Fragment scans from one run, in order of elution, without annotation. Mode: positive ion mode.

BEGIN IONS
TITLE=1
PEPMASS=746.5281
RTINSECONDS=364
81.0259 27
99.0773 22
115.0717 27
117.0873 70
157.1009 36
157.1190 23
175.1314 51
186.1225 100
215.1439 66
233.1747 30
244.1644 79
273.1857 73
302.2096 39
389.2517 27
447.2919 28
505.3380 25
679.4586 27
744.8423 22
END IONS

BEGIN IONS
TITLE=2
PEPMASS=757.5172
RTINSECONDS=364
117.0900 1
137.1027 1
157.1006 1
215.1428 1
323.0871 2
401.2905 2
445.3202 1
447.2975 1
505.3473 1
563.3780 1
753.4897 8
754.4934 12
754.5549 2
755.0385 3
755.4952 6
755.5424 3
755.6009 1
757.5181 100
END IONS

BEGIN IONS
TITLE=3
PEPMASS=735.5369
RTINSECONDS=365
87.0394 22
99.0751 17
108.0823 52
115.0723 40
117.0876 94
137.1029 40
157.1203 35
166.1260 49
175.1320 100
195.1478 13
204.1529 71
233.1739 98
262.1973 40
291.2159 53
291.7195 15
367.2694 15
425.3158 19
732.5073 13
END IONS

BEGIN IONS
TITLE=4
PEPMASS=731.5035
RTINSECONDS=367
87.0389 35
99.0770 51
101.0901 45
108.0819 52
115.0703 30
117.0879 100
137.1027 62
166.1249 46
175.1311 58
195.1458 29
200.1219 42
204.1519 48
215.1461 37
229.1417 31
233.1772 63
235.1581 26
291.2176 39
731.5089 82
END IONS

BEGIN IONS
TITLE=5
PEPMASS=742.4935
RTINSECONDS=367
117.0865 10
157.1006 7
157.1181 8
175.1311 15
185.1163 12
186.1227 22
215.1472 7
233.1748 13
244.1650 9
273.1832 9
331.2300 8
429.3756 9
447.2991 13
505.3394 11
739.5700 7
740.0154 7
740.5272 11
742.4930 100
END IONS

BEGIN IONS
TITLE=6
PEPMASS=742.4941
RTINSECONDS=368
99.0746 7
117.0870 6
185.1119 5
186.1211 11
215.1453 14
233.1708 7
244.1657 6
273.1874 7
447.2927 5
505.3352 8
621.4194 7
679.4631 6
738.5577 5
739.5630 12
740.0216 8
740.5324 7
740.5673 7
742.4932 100
END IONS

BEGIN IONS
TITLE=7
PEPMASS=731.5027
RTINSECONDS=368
81.0254 35
87.0391 71
89.0558 27
101.0929 29
108.0814 28
115.0712 32
117.0883 48
137.1040 35
166.1241 31
175.1307 82
200.1161 44
206.1354 28
233.1744 52
258.1623 32
291.2166 36
316.2020 34
729.5391 26
731.5095 100
END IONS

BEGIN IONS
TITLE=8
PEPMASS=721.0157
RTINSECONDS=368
87.0364 20
99.0753 18
108.0827 26
115.0721 50
117.0885 100
137.1030 46
166.1255 29
175.1312 84
195.1471 39
204.1513 28
231.1571 17
233.1774 54
349.2551 21
717.4871 20
717.5298 28
718.5494 30
719.4461 25
719.4971 27
END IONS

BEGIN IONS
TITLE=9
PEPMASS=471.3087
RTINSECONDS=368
137.1295 4
158.1428 6
173.0783 3
187.1473 4
195.9959 5
216.1015 5
227.1763 4
231.1468 4
243.1221 4
303.0339 4
312.1529 5
413.1440 4
451.3583 4
468.3806 7
468.4132 13
469.3463 5
469.3832 24
471.3080 100
END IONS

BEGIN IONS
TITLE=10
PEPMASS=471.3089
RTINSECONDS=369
81.0638 6
84.0855 7
112.0795 6
127.0699 6
133.0955 5
207.2073 5
217.1146 6
261.1574 5
267.2880 6
281.1073 6
307.1092 5
327.2277 5
348.1792 5
427.0280 5
437.2187 7
469.3285 14
469.3861 23
471.3102 100
END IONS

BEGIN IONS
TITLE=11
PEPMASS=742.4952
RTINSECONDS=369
101.0922 8
175.1299 8
186.1244 9
204.1370 5
206.1391 11
273.1864 5
291.2225 6
335.6816 4
387.2449 6
389.2482 5
447.2949 6
737.5203 5
738.5545 7
739.4808 7
739.5702 24
740.4629 5
740.5792 8
742.4939 100
END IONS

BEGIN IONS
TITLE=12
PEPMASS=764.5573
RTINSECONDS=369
87.0373 27
99.0742 27
101.0908 21
115.0727 19
117.0876 66
137.1052 65
175.1295 100
204.1538 69
233.1708 41
262.1926 31
291.2143 26
337.1058 20
349.2594 16
350.2632 17
407.2972 17
425.3067 17
761.5726 20
762.5690 21
END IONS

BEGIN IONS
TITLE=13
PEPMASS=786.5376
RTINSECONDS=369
260.2338 5
262.2022 4
303.2502 5
337.1017 9
365.1325 15
471.3097 19
472.3057 6
750.5848 5
782.5599 7
782.6383 6
783.5377 16
783.5983 12
783.8807 11
784.0739 6
784.5671 18
784.5944 21
784.8826 4
786.5385 100
END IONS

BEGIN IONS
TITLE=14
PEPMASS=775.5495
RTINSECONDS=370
81.0249 34
99.0751 29
101.0926 35
115.0718 29
117.0892 30
175.1290 88
186.1225 47
215.1436 46
233.1767 25
244.1642 100
273.1859 94
291.2198 25
302.2080 67
331.7311 34
389.2582 24
447.2978 36
505.3343 32
737.4948 24
END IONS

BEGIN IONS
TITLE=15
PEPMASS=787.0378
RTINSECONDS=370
117.0863 4
273.1845 4
338.1072 4
365.1378 12
366.1286 4
471.3306 5
563.3726 4
588.5309 5
677.5201 3
783.5813 16
783.8640 8
784.0366 3
784.0826 8
784.2090 11
784.5531 11
784.6484 4
785.5316 26
787.0368 100
END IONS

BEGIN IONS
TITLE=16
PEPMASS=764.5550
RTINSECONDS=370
99.0746 49
117.0869 95
137.1040 60
157.1091 16
166.1262 34
175.1302 100
176.1335 21
195.1470 31
204.1524 60
231.1592 17
233.1728 99
262.1960 26
291.2174 68
291.7145 16
349.2549 24
367.2728 24
425.3210 22
762.5306 25
END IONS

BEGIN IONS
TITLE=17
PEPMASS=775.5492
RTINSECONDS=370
99.0756 27
115.0712 39
117.0872 50
157.1031 27
175.1299 47
186.1238 84
215.1440 53
233.1727 38
244.1669 100
273.1879 85
302.2062 32
331.2284 41
447.2944 33
505.3360 38
563.3846 23
621.4166 47
679.4535 23
737.5004 21
END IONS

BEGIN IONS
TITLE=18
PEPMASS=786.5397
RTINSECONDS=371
99.0768 2
117.0872 2
186.1193 3
233.1732 3
302.2089 2
365.1306 5
447.2942 2
588.5350 2
750.5821 2
768.5882 2
782.5814 2
783.5381 5
783.6069 4
783.8611 4
784.0661 4
784.2075 4
784.5572 7
786.5389 100
END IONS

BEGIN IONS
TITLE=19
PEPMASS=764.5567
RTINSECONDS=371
87.0383 24
101.0921 25
108.0812 60
115.0714 46
117.0871 81
137.1026 47
157.1189 37
166.1270 32
175.1301 58
176.1359 14
204.1520 30
233.1730 100
262.2028 15
291.2195 26
309.2274 16
320.2455 12
367.2696 18
541.3937 17
END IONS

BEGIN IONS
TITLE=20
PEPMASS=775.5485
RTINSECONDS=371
115.0709 23
117.0861 57
157.1186 39
175.1317 51
186.1232 100
215.1438 84
233.1745 28
244.1656 78
273.1885 85
302.2077 45
302.7096 24
389.2519 33
447.2951 27
505.3363 37
563.3787 32
621.4209 29
679.4533 24
775.5392 25
END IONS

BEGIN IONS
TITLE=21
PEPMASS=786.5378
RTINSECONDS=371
175.1300 2
186.1208 2
233.1752 1
244.1667 1
273.1874 2
365.1398 2
505.3403 1
588.5385 1
589.5391 1
679.4544 1
782.5953 1
783.5146 2
783.5867 3
783.8788 2
784.0720 2
784.1983 1
784.5587 4
786.5375 100
END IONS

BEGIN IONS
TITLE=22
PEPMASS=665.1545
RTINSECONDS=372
87.0393 15
108.0833 54
117.0888 100
175.1317 81
184.0745 16
233.1640 19
279.0636 39
309.2280 21
357.2610 33
401.3181 16
402.2858 23
437.2288 22
607.3940 18
661.3517 21
661.4487 41
662.3653 18
662.4615 18
663.4656 66
END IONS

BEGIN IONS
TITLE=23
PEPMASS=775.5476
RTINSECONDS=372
101.0909 39
117.0866 70
157.1003 43
157.1186 43
175.1306 46
186.1222 100
215.1449 91
233.1737 34
244.1662 91
273.1873 86
302.2077 65
331.2257 52
389.2541 44
447.2923 34
505.3365 42
563.3801 47
621.4211 33
679.4578 37
END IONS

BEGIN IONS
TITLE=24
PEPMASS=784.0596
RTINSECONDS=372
117.0941 28
157.1002 26
157.1186 27
175.1317 31
186.1226 52
215.1435 24
233.1745 28
244.1609 29
331.2295 39
365.1353 53
389.2570 27
418.2885 26
447.2920 43
505.3354 51
563.3654 30
605.5273 23
781.6115 28
784.0581 100
END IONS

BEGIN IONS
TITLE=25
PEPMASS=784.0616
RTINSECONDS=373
115.0697 30
117.0878 35
157.1002 22
175.1288 58
186.1216 49
233.1735 28
331.2141 36
365.1392 60
389.2499 22
389.2764 26
418.2876 22
447.2890 45
505.3363 37
604.5300 25
737.4959 49
776.0473 29
780.5802 33
784.0555 100
END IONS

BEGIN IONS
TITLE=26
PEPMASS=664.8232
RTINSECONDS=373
87.0392 25
99.0781 25
108.0817 83
115.0727 25
117.0865 84
118.0896 17
157.1224 21
166.1211 16
175.1304 100
204.1543 25
233.1731 29
291.2133 18
357.2574 35
401.2794 16
407.3116 18
423.3494 13
425.2968 14
551.3248 18
END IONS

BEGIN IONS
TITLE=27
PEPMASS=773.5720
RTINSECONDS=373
115.0711 45
117.0874 65
157.1004 56
175.1315 54
186.1224 100
215.1447 88
244.1644 62
273.1863 67
302.2074 52
389.2509 41
447.2967 51
505.3348 42
563.3740 40
621.4198 45
679.4615 48
737.4993 35
771.5156 82
772.0178 62
END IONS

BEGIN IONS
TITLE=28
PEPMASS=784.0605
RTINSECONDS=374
99.0782 12
117.0881 15
186.1255 27
233.1748 19
244.1618 22
273.1832 14
302.2048 27
365.1373 37
389.2532 28
447.2916 13
503.3342 11
505.3380 17
563.3729 12
621.4214 13
775.5482 16
780.5715 17
781.5843 13
784.0598 100
END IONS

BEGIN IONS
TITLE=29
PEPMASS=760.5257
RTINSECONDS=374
87.0387 34
99.0760 22
101.0934 12
108.0815 55
115.0709 36
117.0875 66
137.1036 50
157.1203 52
159.1367 28
166.1261 39
175.1301 66
195.1493 15
204.1531 24
233.1736 100
262.1981 26
291.2155 41
349.2604 23
425.3133 15
END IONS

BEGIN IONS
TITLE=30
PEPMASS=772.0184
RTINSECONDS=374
99.0771 37
117.0863 49
157.1003 43
175.1278 44
186.1226 100
215.1433 77
233.1723 37
244.1644 69
273.1880 70
302.2062 38
331.2243 40
389.2507 46
447.2931 37
505.3295 49
563.3793 51
621.4181 47
679.4609 52
772.0146 86
END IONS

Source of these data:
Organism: Homo sapiens
Instrument: maXis
Clinical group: healthy
Material: skin
Title: DrugMetabolism
MassIVE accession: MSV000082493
